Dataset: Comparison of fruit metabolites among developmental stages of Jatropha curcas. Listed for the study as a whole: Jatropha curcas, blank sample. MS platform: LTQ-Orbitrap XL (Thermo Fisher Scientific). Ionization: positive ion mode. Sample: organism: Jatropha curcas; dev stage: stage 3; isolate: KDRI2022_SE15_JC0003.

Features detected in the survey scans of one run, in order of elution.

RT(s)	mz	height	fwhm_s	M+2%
431	172.985	6.7e4	14	-
431	322.969	6.4e4	18	-
431	427.030	5.9e4	11	-
431	368.004	5.1e4	9	-
431	273.037	4.4e4	22	-
431	356.155	4.4e4	7	-
431	531.077	3.9e4	7	-
433	154.002	3.4e5	16	-
433	221.013	8.0e4	10	-
433	162.040	7.8e4	13	-
433	144.105	6.1e4	7	-
433	217.071	5.5e4	12	-
433	157.011	5.4e4	16	-
433	146.013	4.6e4	15	-
433	635.124	4.0e4	11	-
435	244.034	1.4e5	20	-
435	383.004	5.0e4	11	-
435	235.081	4.9e4	28	-
435	263.087	4.7e4	13	-
435	311.995	4.4e4	83	-
437	248.982	2.9e5	35	-
437	267.055	1.4e5	50	-
437	231.098	1.2e5	9	-
437	256.103	5.8e4	40	-
437	235.176	5.4e4	24	-
437	211.019	4.7e4	17	-
437	281.008	4.0e4	19	-
439	429.045	1.6e5	33	-
439	369.011	9.5e4	52	-
439	237.018	8.4e4	31	-
439	309.040	6.9e4	53	-
439	337.061	6.5e4	45	-
439	149.003	6.0e4	34	-
439	359.056	5.7e4	46	-
439	284.134	4.5e4	25	-
439	190.029	3.9e4	34	-
439	257.247	3.8e4	201	-
441	203.053	3.2e5	96	-
441	218.102	2.7e5	12	-
441	177.023	2.0e5	57	-
441	195.088	1.3e5	16	-
441	553.261	7.0e4	18	-
441	128.018	6.9e4	54	-
441	487.061	5.5e4	17	-
441	169.034	5.1e4	57	-
441	471.083	3.9e4	19	-
443	229.975	9.5e4	53	-
443	189.123	7.6e4	14	-
443	365.029	5.3e4	31	-
443	298.062	5.1e4	18	-
445	139.050	2.1e5	12	-
445	172.060	2.0e5	14	-
445	247.129	1.6e5	14	-
445	295.024	1.2e5	95	-
445	485.072	7.8e4	18	-
445	190.071	6.8e4	16	-
445	235.169	4.2e4	67	-
447	519.114	1.5e5	42	-
447	321.040	1.4e5	56	-
447	625.275	1.1e5	363	-
447	578.597	8.5e4	46	-
447	305.008	7.8e4	20	-
449	351.050	7.0e4	22	-
449	134.039	5.1e4	18	-
451	353.039	6.0e4	32	-
451	277.013	4.3e4	32	-
451	415.448	4.1e4	33	-
453	290.076	1.2e5	58	-
453	282.087	4.4e4	28	-
453	150.020	3.7e4	14	-
455	200.044	1.1e5	34	-
455	386.095	6.5e4	24	-
457	138.055	4.5e4	14	-
461	284.018	5.6e4	131	-
465	178.993	5.2e4	25	-
465	665.983	4.3e4	53	-
467	279.029	4.2e4	70	-
469	239.051	5.4e4	57	-
471	265.050	2.0e5	39	-
471	107.505	7.7e4	54	-
471	235.175	5.5e4	21	-
471	291.020	5.5e4	14	-
471	116.510	4.7e4	50	-
473	340.124	5.1e4	25	-
475	593.272	1.2e5	52	-
475	251.016	1.0e5	45	-
475	246.019	6.9e4	25	-
475	176.997	5.0e4	39	-
477	553.596	5.5e4	48	-
482	541.615	7.9e4	24	-
482	415.198	5.4e4	22	-
482	626.279	5.1e4	67	-
485	177.034	3.5e5	39	-
485	225.035	3.9e4	67	-
487	367.081	9.9e4	52	-
487	143.050	6.8e4	16	-
487	607.265	6.5e4	182	-
487	311.092	5.3e4	54	-
487	294.264	5.1e4	51	-
487	122.537	4.9e4	32	-
487	819.916	4.1e4	90	-
487	829.392	4.0e4	16	-
490	151.039	1.7e5	54	-
490	200.044	1.3e5	46	-
490	280.995	4.7e4	44	-
492	201.993	1.9e5	106	-
492	192.055	4.6e4	52	-
494	130.526	1.4e5	24	-
494	155.107	5.2e4	253	-
494	185.117	3.9e4	98	-
496	221.024	9.9e4	97	-
496	150.020	4.3e4	62	-
496	102.034	4.1e4	58	-
498	223.064	5.7e4	28	-
500	139.531	6.9e4	58	-
500	415.448	4.8e4	16	-
500	178.977	4.6e4	46	-
502	265.092	3.2e5	24	-
502	227.016	1.1e5	28	-
502	379.081	4.5e4	38	-
502	558.585	4.3e4	10	-
504	169.013	7.1e4	24	-
504	409.056	7.0e4	24	-
504	113.023	5.3e4	22	-
506	187.024	1.6e5	24	-
506	242.990	1.5e5	28	-
506	291.029	4.4e4	34	-
506	133.032	4.3e4	20	-
508	177.034	4.0e5	18	-
508	205.034	6.4e4	26	-
508	125.986	5.6e4	64	-
508	250.092	4.6e4	24	-
510	297.058	1.8e5	54	-
510	372.545	7.0e4	24	-
510	411.700	6.6e4	24	-
510	236.089	4.1e4	44	-
510	641.270	4.0e4	214	-
512	297.040	1.3e5	83	-
512	173.056	6.6e4	24	-
512	250.051	5.1e4	26	-
512	608.619	4.5e4	30	-
514	136.062	1.9e5	32	-
516	177.034	3.8e5	18	-
516	170.081	7.3e4	32	-
516	233.024	7.2e4	81	-
516	159.025	4.1e4	40	-
518	244.093	1.3e5	16	-
518	112.051	4.0e4	16	-
518	157.086	4.0e4	31	-
520	130.526	1.5e5	34	-
520	279.047	4.9e4	26	-
522	269.081	6.1e4	36	-
522	235.175	5.7e4	81	-
522	411.951	4.7e4	46	-
522	137.132	4.3e4	96	-
524	192.061	4.1e4	52	-
524	556.607	3.9e4	12	-
526	577.119	4.6e4	18	-
526	135.065	3.8e4	32	-
526	295.060	3.7e4	18	-
528	180.087	4.2e5	101	-
528	379.045	5.4e4	14	-
528	221.060	4.2e4	22	-
530	256.129	3.0e5	23	-
530	307.024	8.1e4	15	-
530	235.186	6.1e4	80	-
530	296.058	4.2e4	37	-
532	612.941	1.0e5	14	-
534	177.034	3.1e5	15	-
536	160.097	2.0e5	31	-
536	206.026	1.6e5	29	-
536	287.980	1.5e5	25	-
536	157.021	1.3e5	27	-
536	297.242	6.3e4	241	-
536	235.003	4.3e4	33	-
536	204.019	4.1e4	17	-
536	676.617	4.1e4	27	-
537	283.263	3.6e5	648	-
537	308.021	2.5e5	15	-
537	323.055	2.4e5	29	-
537	438.980	1.2e5	19	-
537	236.998	7.1e4	27	-
537	619.044	5.5e4	13	-
537	427.017	5.0e4	31	-
537	199.224	3.8e4	63	-
539	212.008	2.5e5	19	-
539	589.083	2.5e5	19	-
539	601.046	1.9e5	15	-
539	147.029	1.5e5	19	-
539	136.508	1.5e5	27	-
539	302.039	1.4e5	21	-
539	407.043	1.3e5	17	-
539	306.988	1.3e5	25	-
539	238.092	1.0e5	27	-
539	281.008	9.8e4	27	-
539	129.018	7.7e4	19	-
539	315.071	6.9e4	59	-
539	385.061	6.8e4	11	-
539	407.030	6.2e4	19	-
539	402.088	6.0e4	13	-
